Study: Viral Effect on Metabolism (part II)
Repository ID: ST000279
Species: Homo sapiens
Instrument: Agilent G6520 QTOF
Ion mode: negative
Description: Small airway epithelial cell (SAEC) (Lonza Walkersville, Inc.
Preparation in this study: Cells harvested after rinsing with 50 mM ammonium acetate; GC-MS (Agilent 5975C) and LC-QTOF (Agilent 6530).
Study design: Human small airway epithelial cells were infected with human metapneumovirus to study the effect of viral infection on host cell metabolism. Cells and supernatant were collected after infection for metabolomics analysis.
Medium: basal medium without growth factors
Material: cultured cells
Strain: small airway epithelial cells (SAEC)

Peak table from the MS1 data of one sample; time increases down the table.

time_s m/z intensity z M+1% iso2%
208 322.163 1.3e3 - - -
208 510.159 1.1e3 - - -
209 909.546 3.1e3 1 51 -
209 309.164 1.6e3 - - -
210 365.264 2.1e3 - - -
210 916.597 2.1e3 1 77 -
210 907.531 1.5e3 - - -
210 165.024 1.1e3 - - -
210 127.002 1.0e3 - - -
211 342.243 2.4e3 - - -
211 325.275 1.6e3 - - -
211 429.305 1.2e3 - - -
212 169.066 2.3e3 - - -
212 356.173 1.8e3 - - -
212 969.002 1.1e3 - - -
212 901.583 1.1e3 - - -
212 478.313 1.1e3 - - -
213 625.379 2.0e3 1 42 -
213 477.320 1.7e3 - - -
213 869.552 1.6e3 1 65 -
213 496.149 1.4e3 - - -
213 510.346 1.2e3 - - -
214 495.334 2.3e3 - - -
214 211.068 1.4e3 - - -
214 262.073 1.0e3 - - -
215 251.095 2.9e3 - - -
215 321.213 2.5e3 - - -
215 843.537 2.1e3 - - -
215 670.347 1.4e3 1 43 -
215 249.151 1.2e3 - - -
215 149.044 1.2e3 - - -
215 850.576 1.1e3 - - -
215 327.251 1.1e3 - - -
216 881.515 1.9e3 1 57 -
216 308.190 1.9e3 - - -
216 132.092 1.6e3 - - -
216 187.098 1.1e3 - - -
216 984.995 1.0e3 - - -
216 339.202 9.9e2 - - -
216 780.028 9.9e2 - - -
